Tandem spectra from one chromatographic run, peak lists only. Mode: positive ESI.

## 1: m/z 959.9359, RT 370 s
large (above 30% of base peak):
255.1658 395.4846 432.7594 507.7576 534.0884 762.6213 767.5284 798.0302 851.9699 859.0186

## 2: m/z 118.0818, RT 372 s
large (above 30% of base peak):
118.0873
medium (10-30%):
118.0346

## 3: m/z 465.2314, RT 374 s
large (above 30% of base peak):
385.2879
medium (10-30%):
95.0467 144.9285 187.0293 192.0721 294.1437 386.2966 386.9946 401.1184 440.3302

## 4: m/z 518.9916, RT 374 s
large (above 30% of base peak):
310.8490 389.0412 404.3390 480.8462 498.4871 507.4932 517.3679
medium (10-30%):
263.1970 373.3774 442.9883

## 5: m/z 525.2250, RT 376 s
large (above 30% of base peak):
183.1209 233.0750 287.1842 288.1898 419.2688 430.7721 445.2832 446.2896 463.2810
medium (10-30%):
350.0799

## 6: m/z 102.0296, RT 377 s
large (above 30% of base peak):
79.0189 84.9580 88.0215

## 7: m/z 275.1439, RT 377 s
large (above 30% of base peak):
113.0681 225.0768 239.1361 257.1309 265.0562

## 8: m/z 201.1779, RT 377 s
large (above 30% of base peak):
103.0730 116.0803 130.9668 133.9859 145.1226 177.9771
medium (10-30%):
115.0436

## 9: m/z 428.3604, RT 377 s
large (above 30% of base peak):
309.2763
medium (10-30%):
310.2816
small (below 10%):
257.1384 380.9134 425.4967 426.2254 426.3611

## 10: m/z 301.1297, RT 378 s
large (above 30% of base peak):
97.0995 125.0945 282.9205 285.1979
medium (10-30%):
291.8893

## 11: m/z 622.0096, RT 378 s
large (above 30% of base peak):
619.4066 620.4100
medium (10-30%):
248.0423 287.9420 309.9448 391.9799 413.9811 530.2894 540.0055 620.3220

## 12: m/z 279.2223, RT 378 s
large (above 30% of base peak):
93.0662 95.0866 137.1274 149.0951 150.0237 167.1057 181.1162 195.1371 243.2147 261.2183

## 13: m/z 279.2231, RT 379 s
large (above 30% of base peak):
107.0854 153.0905 219.2129 243.2074 261.2209 262.2196
medium (10-30%):
81.0698 121.0758 163.1121 167.1037

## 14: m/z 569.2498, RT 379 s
large (above 30% of base peak):
109.1044 285.1725 445.2797 446.2771 458.8321 489.3073 504.8150 532.8408 545.0925 567.2154

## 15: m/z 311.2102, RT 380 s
large (above 30% of base peak):
99.1170 229.0761 235.9129 257.1324 264.8829 265.9873 266.9693 292.9249
medium (10-30%):
110.0094 233.0798

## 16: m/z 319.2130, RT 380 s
large (above 30% of base peak):
99.9832 151.0984 176.8980 219.0529 219.1362 241.9518 272.8857 299.8993 301.2073 311.2531

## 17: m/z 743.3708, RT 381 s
large (above 30% of base peak):
483.3687
medium (10-30%):
189.1105 484.3695
small (below 10%):
239.2379 395.0968 410.6519 516.6206 532.6900 564.7069 741.1706

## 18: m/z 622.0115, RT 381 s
large (above 30% of base peak):
619.3101
medium (10-30%):
499.3741 600.1202 620.3104
small (below 10%):
221.1383 244.9164 288.9288 311.9449 475.9915 531.1515

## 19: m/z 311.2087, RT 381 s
large (above 30% of base peak):
125.0575 159.9557 209.1348 226.1124 239.9347 262.1447
medium (10-30%):
212.2297 233.0589

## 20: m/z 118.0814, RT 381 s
large (above 30% of base peak):
109.7919

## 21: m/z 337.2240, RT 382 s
large (above 30% of base peak):
101.0625 176.0775 266.9081 290.8991 297.1611 308.9069 313.2178 319.2357 332.9646 335.2578

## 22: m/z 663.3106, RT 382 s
large (above 30% of base peak):
221.0772 281.1382 337.2357 381.8439 469.3257 517.5434 543.4028 544.4030 588.0004 598.7635

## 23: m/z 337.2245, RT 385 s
large (above 30% of base peak):
224.9124 245.1216 303.1811 323.3848 327.8717 330.1937
medium (10-30%):
264.0563 271.2164 334.1517

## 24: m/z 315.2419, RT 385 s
large (above 30% of base peak):
121.1002 205.1930 206.1989 223.2044 297.2411 315.2457
medium (10-30%):
82.0763 123.1125 135.1166 214.8967

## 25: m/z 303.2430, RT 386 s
large (above 30% of base peak):
211.2030 285.2416
medium (10-30%):
95.0839 97.0974 123.1152 286.2442
small (below 10%):
109.1400 137.1319 234.0695 270.9041

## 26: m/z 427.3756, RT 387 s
large (above 30% of base peak):
324.3252
medium (10-30%):
325.3284
small (below 10%):
309.2750

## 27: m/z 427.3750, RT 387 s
large (above 30% of base peak):
324.3258
medium (10-30%):
325.3311

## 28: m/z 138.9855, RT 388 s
large (above 30% of base peak):
84.9601 84.9684 96.0703 102.9700 111.0880 120.9771
medium (10-30%):
98.0697

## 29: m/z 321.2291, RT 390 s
large (above 30% of base peak):
135.0791 265.8872 283.9145 285.2372 288.2394 319.2296
medium (10-30%):
99.0807 120.0519 275.1527 299.1286

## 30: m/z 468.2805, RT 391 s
large (above 30% of base peak):
89.0617 156.0746 171.9573 273.2407 283.0858 361.2506 381.1862 442.1632 443.9846 465.2850

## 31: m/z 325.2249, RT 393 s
large (above 30% of base peak):
81.0694 96.9899 153.0561 217.0350 235.1998 242.0989 266.2223 268.0092 301.1665
medium (10-30%):
309.1812

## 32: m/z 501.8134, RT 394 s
large (above 30% of base peak):
227.1994
small (below 10%):
133.0850 147.0978 203.0894 227.1695 228.2092 303.1816 318.1861 344.8307 368.9181

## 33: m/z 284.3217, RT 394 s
large (above 30% of base peak):
129.0882 172.8931 265.2457 274.9488 275.8938

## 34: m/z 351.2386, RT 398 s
large (above 30% of base peak):
180.0947 196.9136 217.0605 263.9528 322.8790 330.8633 331.3008 331.8978 335.2588 349.2710

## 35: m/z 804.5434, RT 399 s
large (above 30% of base peak):
227.2004
medium (10-30%):
169.1187 200.1139 222.1634 228.2020 245.1504 495.2345 575.4721 651.0054 785.5507

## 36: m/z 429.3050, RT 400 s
large (above 30% of base peak):
121.0974 131.0854 213.1576 311.2904 317.2027 321.8924 389.0328
medium (10-30%):
390.9622 412.8546 425.0294

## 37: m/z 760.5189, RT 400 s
large (above 30% of base peak):
227.1997
small (below 10%):
228.2021 267.1725 354.7823 422.7638 505.5374 505.7885 517.1154 558.2913 757.9634

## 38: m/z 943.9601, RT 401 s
large (above 30% of base peak):
257.1322 311.2022 343.1542 466.2634 477.8361 597.4131 616.5145 648.2996 788.3494 924.6036

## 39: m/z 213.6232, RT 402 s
large (above 30% of base peak):
112.9889 131.0046 135.1126 144.9698 149.0110 163.1490 167.0244 179.8497 202.1174
medium (10-30%):
184.1089

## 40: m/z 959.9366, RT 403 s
large (above 30% of base peak):
339.2590 430.2580 438.1447 503.7779 631.4092 631.8378 715.2076 743.4792 894.0604 956.5689

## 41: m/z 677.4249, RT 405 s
large (above 30% of base peak):
351.2500
medium (10-30%):
352.2541

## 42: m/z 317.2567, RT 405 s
large (above 30% of base peak):
97.0992 299.2560
medium (10-30%):
137.1328 225.2182 226.2307 300.2570
small (below 10%):
95.0862 125.1306 126.1442 276.0125

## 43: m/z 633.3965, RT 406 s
large (above 30% of base peak):
207.0578 299.2146 305.2161 305.2495 307.2415 337.1068 339.0331 374.3459 399.6566 544.1534

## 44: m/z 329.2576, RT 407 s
large (above 30% of base peak):
219.2089 237.2203 311.2580
medium (10-30%):
121.1006 238.2239 255.2315
small (below 10%):
93.0679 135.1192 149.1334 220.2064

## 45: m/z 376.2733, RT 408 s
large (above 30% of base peak):
163.1486 195.1202 237.8640 248.9378 271.0989 275.8548 299.2473 346.2115 358.2530 359.2482

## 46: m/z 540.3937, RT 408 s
large (above 30% of base peak):
227.1992
medium (10-30%):
228.2034
small (below 10%):
103.0747

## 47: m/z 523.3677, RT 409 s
large (above 30% of base peak):
227.2012 507.4930
medium (10-30%):
103.0761 147.1005 227.1310 228.2018 250.9501 498.4883 499.0205 508.0092

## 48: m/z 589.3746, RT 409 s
large (above 30% of base peak):
236.0049 237.0929 262.1196 288.8015 325.0544 362.1609 509.0714 522.0685 524.3145 544.0056

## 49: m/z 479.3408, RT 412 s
large (above 30% of base peak):
227.2029 283.0483 290.9827 475.4524
medium (10-30%):
209.0984 227.1640 407.1645 416.1381 416.2185 476.7582

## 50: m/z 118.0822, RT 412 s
large (above 30% of base peak):
91.0520 98.9573 100.0249

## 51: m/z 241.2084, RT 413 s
large (above 30% of base peak):
115.0735 205.1958 223.2066 224.2129
medium (10-30%):
95.0837 123.1194 129.0943 150.1349 153.1274 205.1219

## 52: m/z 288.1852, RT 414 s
large (above 30% of base peak):
119.0888 120.0881 135.0811
medium (10-30%):
135.1128 136.0810 136.1109 220.9405 246.8997 251.1263 288.1827

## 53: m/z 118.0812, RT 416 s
large (above 30% of base peak):
100.0343

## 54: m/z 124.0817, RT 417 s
large (above 30% of base peak):
104.0093

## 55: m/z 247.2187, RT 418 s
large (above 30% of base peak):
229.2163
medium (10-30%):
103.0757 230.2171
small (below 10%):
107.0873 125.0919 131.1133 158.1028 182.1613 203.1397 231.2210

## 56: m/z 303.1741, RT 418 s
large (above 30% of base peak):
267.1648 285.1775
medium (10-30%):
91.0563 149.0138 168.0989 243.0884 258.2388 263.9000 269.1853 286.1760

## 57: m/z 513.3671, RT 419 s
large (above 30% of base peak):
285.1746 303.1835
medium (10-30%):
222.1605 255.2314 267.1599 304.1859 305.2128 321.2010 495.3715 496.3728

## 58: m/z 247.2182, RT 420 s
large (above 30% of base peak):
229.2156
medium (10-30%):
103.0752 155.1013 204.1352 205.1145 212.1411 229.0288 231.2156 247.2219
small (below 10%):
137.1347

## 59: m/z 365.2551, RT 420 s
large (above 30% of base peak):
157.0870 227.2009 293.1718 304.1766 307.1881 319.1591 338.1500 339.1601 344.1730 347.2752

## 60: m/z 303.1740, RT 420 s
large (above 30% of base peak):
109.1054 234.8864 247.0817 267.1606 269.1732 285.1725
medium (10-30%):
270.9408

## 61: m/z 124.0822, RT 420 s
large (above 30% of base peak):
100.0276

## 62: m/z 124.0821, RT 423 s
large (above 30% of base peak):
124.0859
medium (10-30%):
89.9587
small (below 10%):
79.1713 116.2223

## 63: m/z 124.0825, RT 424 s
large (above 30% of base peak):
124.0852
small (below 10%):
107.0837

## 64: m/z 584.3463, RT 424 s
large (above 30% of base peak):
255.2326 256.2313 582.3842
medium (10-30%):
81.0384 107.0842 399.2390 405.1983 520.7620 533.0425 581.8781

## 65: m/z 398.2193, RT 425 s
large (above 30% of base peak):
149.0208 233.1286 266.0838 268.0952 269.1027 296.1282
medium (10-30%):
150.0242 225.0773 240.1006 396.1638

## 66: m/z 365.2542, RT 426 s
large (above 30% of base peak):
121.1100 204.7967 211.0818 243.0627 245.1519 285.8275 297.1902 300.8879 314.2776 348.8516

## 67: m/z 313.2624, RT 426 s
large (above 30% of base peak):
131.0004 149.0574 170.0498 225.9010 230.1108 266.2454 298.3084
medium (10-30%):
257.0828 296.3037

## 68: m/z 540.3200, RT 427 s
large (above 30% of base peak):
255.2311
medium (10-30%):
256.2350 296.8346 387.3256 500.2559 537.3228 538.3591
small (below 10%):
339.2123 493.9924 529.3705

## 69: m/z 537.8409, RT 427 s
large (above 30% of base peak):
255.2301
medium (10-30%):
95.0100 103.0800 219.1038 256.2342 337.2257 409.0030 457.3482 458.3509 535.3546

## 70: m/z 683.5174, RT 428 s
large (above 30% of base peak):
353.2666
medium (10-30%):
91.0527 107.0419 227.1418 331.2165 354.2657 354.2888 417.6795 419.8427 534.5593

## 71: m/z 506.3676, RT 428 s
large (above 30% of base peak):
255.2326 256.2326
medium (10-30%):
103.0727 107.9716 147.1075 196.1872 390.8600 453.9564 504.3238 504.8281

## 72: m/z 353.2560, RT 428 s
large (above 30% of base peak):
174.9950 217.0365 222.9039 253.1440 311.1882 329.1638 330.1579 331.1550 332.1549 332.3095

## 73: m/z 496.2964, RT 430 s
large (above 30% of base peak):
255.2296
medium (10-30%):
256.2349 421.2531
small (below 10%):
103.0730 121.1009 147.0999 271.1541 272.9253 379.3607 390.7960

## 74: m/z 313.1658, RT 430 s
large (above 30% of base peak):
123.1148 161.0908 223.0919 255.1204 294.6845 294.9169 297.9084 311.2016
medium (10-30%):
295.1907 311.0866

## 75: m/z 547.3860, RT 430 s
large (above 30% of base peak):
311.1899 329.1995
medium (10-30%):
293.1770 312.1926 330.2030
small (below 10%):
294.1801 313.1939 343.1817 347.2200 545.2716

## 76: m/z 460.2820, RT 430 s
large (above 30% of base peak):
255.2302
medium (10-30%):
95.0853 103.0716 107.0878 177.1139 232.1295 325.1821 332.2158 420.2310 457.3508

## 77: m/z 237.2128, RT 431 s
large (above 30% of base peak):
219.2120 220.2147
medium (10-30%):
83.0848 93.0692 97.0602 121.1063 137.1431 150.1360
small (below 10%):
137.9272 164.0658

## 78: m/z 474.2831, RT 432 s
large (above 30% of base peak):
151.0877 255.2301
medium (10-30%):
211.2046 256.2322 332.2389 359.2689 413.3359 425.3492 471.7826 471.8167

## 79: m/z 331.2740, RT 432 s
large (above 30% of base peak):
239.2365 313.2779
medium (10-30%):
151.1458 219.0278 258.2469 259.0914 275.2567 311.2000 314.2742 315.2741

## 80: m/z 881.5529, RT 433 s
large (above 30% of base peak):
104.0837 255.2322 256.2336 623.4640 625.4713 637.4965 653.3616 653.4073 877.6263 878.6321

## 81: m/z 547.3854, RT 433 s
large (above 30% of base peak):
311.1868 329.1975 330.2021 545.3542 547.3854
medium (10-30%):
89.0618 145.0942 354.2768 389.1911 545.4003

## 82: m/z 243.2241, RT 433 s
large (above 30% of base peak):
243.2259
medium (10-30%):
83.0484 103.0698 176.0042 177.1606 190.0000 227.0788
small (below 10%):
197.1647

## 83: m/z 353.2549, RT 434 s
large (above 30% of base peak):
117.0736 166.9835 174.9767 226.9467 275.2355 313.2947 329.1619 331.2970
medium (10-30%):
175.1094 290.8964

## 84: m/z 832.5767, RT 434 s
large (above 30% of base peak):
255.2309
small (below 10%):
147.1055 184.0656 189.0895 191.1264 256.2328 361.2392 435.0540 581.2330 675.4734

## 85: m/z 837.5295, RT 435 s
large (above 30% of base peak):
155.1032 197.0964 249.1178 255.2342 311.2381 319.2272 475.2588 609.3417 722.8873 750.9439

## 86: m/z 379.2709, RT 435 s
large (above 30% of base peak):
212.1675 232.0794 247.0821 250.0856 251.0795 273.1380 285.8627 307.1388
medium (10-30%):
147.0417 261.0876

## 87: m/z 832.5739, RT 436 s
large (above 30% of base peak):
103.0772 200.0911 223.0717 255.2297 369.8673 573.5060 608.9890 633.9056 757.2335 764.4388

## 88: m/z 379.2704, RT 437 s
large (above 30% of base peak):
200.0440 232.0746 250.0863 337.1957 353.1880
medium (10-30%):
111.1152 174.9909 234.0898 331.2111 377.1947

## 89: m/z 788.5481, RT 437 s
large (above 30% of base peak):
255.2288 256.2352
medium (10-30%):
273.1432 289.1355 299.2605 319.1931 345.1351 502.4611 606.7920 699.0133

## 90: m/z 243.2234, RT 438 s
large (above 30% of base peak):
89.0630 103.0714 117.0897 139.1087 163.1315 167.1365 191.1674 205.1793 205.2000 225.2242

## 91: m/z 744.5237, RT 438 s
large (above 30% of base peak):
255.2293
medium (10-30%):
256.2352
small (below 10%):
103.0742 107.0673 147.1015 155.1422 463.2307 619.1992 648.3986 742.7593

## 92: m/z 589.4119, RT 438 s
large (above 30% of base peak):
125.0580 147.1170 239.9377 301.0736 343.0668 367.2741 429.1837 456.2675 467.6615 522.7795

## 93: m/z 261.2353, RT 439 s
large (above 30% of base peak):
243.2287
medium (10-30%):
143.9658 163.1366 241.2166 244.2349
small (below 10%):
223.2064 225.2244 228.9101 243.9147

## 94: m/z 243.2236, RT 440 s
large (above 30% of base peak):
125.1301 149.0950 159.1415 201.9723 211.1065 226.2016

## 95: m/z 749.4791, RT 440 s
large (above 30% of base peak):
253.0438 256.2364 335.2714 347.2377 385.2816 393.3106 432.9814 481.8372 555.3444 567.2716

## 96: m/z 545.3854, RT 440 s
large (above 30% of base peak):
95.0454 178.0891 198.1443 201.0724 236.0914 283.2169 350.8438 352.4087 526.9942 543.3723

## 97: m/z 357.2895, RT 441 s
large (above 30% of base peak):
95.0853 265.2503 339.2886
medium (10-30%):
85.0595 149.1347 181.1491 247.2382 266.2542 340.2907 355.2699

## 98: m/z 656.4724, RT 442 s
large (above 30% of base peak):
255.2305
medium (10-30%):
256.2346

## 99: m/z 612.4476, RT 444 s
large (above 30% of base peak):
255.2318
medium (10-30%):
256.2328
small (below 10%):
257.2355

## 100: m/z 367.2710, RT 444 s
large (above 30% of base peak):
131.0014 198.1286 201.0208 203.0356 209.0121 235.0798 323.1528 325.8449 343.1745 347.2355

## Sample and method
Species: Homo sapiens
Instrument: maXis
Clinical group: healthy
Material: facial skin swab
Method: C18 reverse phase, ESI positive, maXis
Extract: ethanol-water 1:1
Study: Shiseido skin samples
Tags: skin, beauty products
